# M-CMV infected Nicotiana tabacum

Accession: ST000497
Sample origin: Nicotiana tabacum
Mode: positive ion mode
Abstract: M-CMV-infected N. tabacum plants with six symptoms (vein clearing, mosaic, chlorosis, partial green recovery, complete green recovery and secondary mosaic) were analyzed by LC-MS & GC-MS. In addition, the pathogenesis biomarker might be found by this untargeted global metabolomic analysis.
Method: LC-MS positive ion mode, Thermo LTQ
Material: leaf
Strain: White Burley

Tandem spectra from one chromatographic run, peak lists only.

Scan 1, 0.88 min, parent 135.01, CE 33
61.92;278
88.89;10000
106.07;401
106.75;3618
115.79;776
116.81;1245
135.02;1500

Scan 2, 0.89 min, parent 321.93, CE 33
277.97;10000

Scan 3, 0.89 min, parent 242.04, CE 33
188.93;1460
195.14;231
206.80;1470
224.05;10000
224.96;2041

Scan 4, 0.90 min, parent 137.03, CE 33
135.96;10000
137.00;1063

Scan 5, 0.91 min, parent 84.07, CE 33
83.09;227
83.89;10000

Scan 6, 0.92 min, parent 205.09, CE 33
83.92;290
148.94;703
169.09;811
169.94;3110
184.20;269
186.01;3567
187.06;10000
188.11;552

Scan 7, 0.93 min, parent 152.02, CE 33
108.97;157
110.03;273
122.96;406
132.90;84
134.10;73
134.89;2351
135.90;186
152.00;10000

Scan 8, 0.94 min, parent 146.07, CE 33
59.98;578
85.82;1091
86.80;4375
103.99;3481
111.09;134
127.84;5356
128.86;3188
146.04;10000

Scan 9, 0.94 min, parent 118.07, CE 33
71.94;10000
117.95;3044

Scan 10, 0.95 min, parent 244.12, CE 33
111.91;10000

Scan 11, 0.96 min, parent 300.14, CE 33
265.04;10000
281.23;214
282.32;580
282.93;2769

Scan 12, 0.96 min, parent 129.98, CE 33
82.94;60
84.00;76
84.97;1178
110.99;276
111.88;1198
130.07;10000

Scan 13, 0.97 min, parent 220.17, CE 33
135.94;210
169.86;241
173.95;10000
175.10;1143
201.11;254
201.89;771
203.00;458

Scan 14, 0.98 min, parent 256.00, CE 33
123.86;10000

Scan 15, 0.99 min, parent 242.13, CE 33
223.37;282
224.93;10000

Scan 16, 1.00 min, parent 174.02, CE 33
127.94;10000
154.93;311
155.97;402
156.99;360

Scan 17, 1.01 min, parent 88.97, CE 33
60.89;1729
70.96;75
88.88;10000

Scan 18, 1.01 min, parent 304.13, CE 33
130.03;303
199.10;1705
285.66;410
286.85;10000

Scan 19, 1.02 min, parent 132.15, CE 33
68.86;356
85.05;82
86.06;64
86.90;448
112.92;87
113.96;434
114.93;73
132.09;10000

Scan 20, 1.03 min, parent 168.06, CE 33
122.01;248
149.90;10000

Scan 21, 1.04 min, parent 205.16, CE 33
149.04;876
160.09;222
168.98;636
170.08;3127
186.09;3674
187.03;10000
188.00;748

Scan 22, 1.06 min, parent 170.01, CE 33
123.90;10000
152.85;2905

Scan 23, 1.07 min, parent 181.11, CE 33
132.07;370
133.00;6289
134.00;10000
135.02;2407
160.82;293
161.98;782
162.89;2942
164.08;452

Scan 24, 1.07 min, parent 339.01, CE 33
123.96;803
153.12;553
169.90;10000

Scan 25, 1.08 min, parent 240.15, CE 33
197.02;10000
198.16;1311
211.15;3347
212.18;519
223.17;474

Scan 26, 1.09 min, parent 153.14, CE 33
106.83;3623
124.97;4998
126.01;338
132.88;371
135.13;736
135.96;10000
152.87;480

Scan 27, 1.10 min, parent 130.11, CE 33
83.93;9531
110.91;518
111.91;414
130.02;10000

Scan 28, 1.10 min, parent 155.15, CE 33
107.06;898
107.98;2871
109.07;2438
135.88;668
136.91;10000
137.90;8159

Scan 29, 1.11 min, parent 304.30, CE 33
132.96;1262
143.06;2502
152.08;1487
152.95;2330
155.26;370
163.22;266
171.14;594
184.10;292
199.04;1879
207.15;307
224.11;578
224.99;329
227.10;206
245.32;204
255.36;230
257.65;305
260.15;309
261.04;353
285.08;1805
286.20;6436
286.98;10000
288.10;327

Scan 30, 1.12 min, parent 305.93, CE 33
136.03;232
152.97;10000

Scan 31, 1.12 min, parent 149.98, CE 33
103.91;3396
131.87;804
132.84;10000
150.09;218

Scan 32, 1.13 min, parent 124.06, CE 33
67.94;53
94.87;52
106.00;55
106.90;664
123.97;10000

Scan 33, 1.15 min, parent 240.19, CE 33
133.04;214
197.18;10000
198.17;1179
211.21;1076
223.11;336

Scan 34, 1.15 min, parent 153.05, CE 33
106.88;3213
135.93;10000

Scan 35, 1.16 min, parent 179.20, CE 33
83.92;208
121.90;1906
122.88;219
129.96;524
132.01;578
132.97;1403
134.03;543
135.91;396
145.86;578
148.03;10000
149.13;1251
149.96;845
151.03;401
159.82;353
161.01;763
161.96;858

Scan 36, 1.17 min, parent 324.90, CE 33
96.89;272
163.16;10000
187.04;206
192.26;217
233.96;593
235.13;204
252.15;277
261.94;297
263.27;348
279.14;768
282.06;347
286.21;303
287.53;368
288.54;328
289.25;266
293.07;248
295.74;373
296.84;453
306.16;2411
307.15;3005
308.19;886

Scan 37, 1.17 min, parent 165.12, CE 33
83.92;495
84.93;555
105.95;2155
106.90;4355
119.96;326
121.09;965
131.03;1053
132.11;2003
132.96;10000
134.04;359

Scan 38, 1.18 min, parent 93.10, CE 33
75.16;617
90.87;243
92.92;10000

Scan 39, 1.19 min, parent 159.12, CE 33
102.06;53
117.95;244
131.04;85
131.89;155
140.03;58
140.83;103
141.99;123
144.00;57
159.06;10000

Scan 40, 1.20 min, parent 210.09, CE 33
174.91;475
192.93;10000

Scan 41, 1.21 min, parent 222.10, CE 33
112.96;880
168.95;1078
186.86;10000
204.04;976
204.92;1265

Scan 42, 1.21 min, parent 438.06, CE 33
394.12;10000

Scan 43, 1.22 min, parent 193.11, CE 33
146.93;599
174.88;10000

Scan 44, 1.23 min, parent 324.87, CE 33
131.99;305
133.13;213
162.47;459
163.11;6958
192.15;256
291.98;10000
293.06;723
305.56;793
306.27;2094
307.34;1378
308.56;211
309.38;314

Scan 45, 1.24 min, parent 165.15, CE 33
83.84;601
85.02;642
105.97;2045
106.92;4268
119.87;306
121.10;1050
130.92;1157
131.88;1514
132.93;10000
133.98;449

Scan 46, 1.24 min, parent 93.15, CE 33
56.64;124
74.35;264
74.97;2439
90.97;245
92.87;10000

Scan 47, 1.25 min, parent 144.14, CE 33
83.90;10000
84.93;362
124.86;567
144.03;3560

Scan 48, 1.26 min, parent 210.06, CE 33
174.90;611
192.95;10000

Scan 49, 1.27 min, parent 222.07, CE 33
112.87;912
168.96;1049
186.87;10000
203.89;850
204.89;1862

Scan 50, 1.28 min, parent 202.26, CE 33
61.94;828
101.99;10000
103.04;362
146.10;1161

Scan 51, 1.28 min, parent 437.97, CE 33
394.06;10000

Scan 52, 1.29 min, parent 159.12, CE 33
99.95;98
101.92;72
112.00;71
117.91;983
131.01;58
132.04;169
139.89;81
140.91;240
141.96;80
142.99;81
144.08;71
159.00;10000

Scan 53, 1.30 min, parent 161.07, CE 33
86.88;112
105.92;137
107.02;817
118.08;357
119.08;62
129.12;87
130.03;82
132.18;138
133.05;62
141.91;65
142.91;266
143.98;2859
146.03;109
159.13;99
161.09;10000

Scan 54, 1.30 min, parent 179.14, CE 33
120.08;373
130.02;596
131.99;10000
133.08;887
148.01;740
161.06;506
162.00;554

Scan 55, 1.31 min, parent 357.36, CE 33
131.92;599
179.05;10000
180.23;535

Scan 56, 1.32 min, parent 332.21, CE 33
107.98;201
152.00;594
170.08;834
314.18;10000
315.34;1108

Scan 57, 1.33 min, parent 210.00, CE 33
174.98;609
192.93;10000

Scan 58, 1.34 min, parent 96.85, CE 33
95.86;3440
96.87;10000

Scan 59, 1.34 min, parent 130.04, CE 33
83.90;10000
84.97;243
101.99;238
110.80;623
111.88;258
129.92;8750

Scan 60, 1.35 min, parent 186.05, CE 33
139.92;2201
168.14;519
169.08;10000

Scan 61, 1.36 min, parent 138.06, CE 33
120.99;10000

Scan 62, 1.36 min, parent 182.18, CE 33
134.02;204
135.89;2314
164.99;10000
166.00;204

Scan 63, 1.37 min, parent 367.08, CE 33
136.15;439
139.98;368
164.99;1210
169.05;1071
182.09;8975
186.12;10000
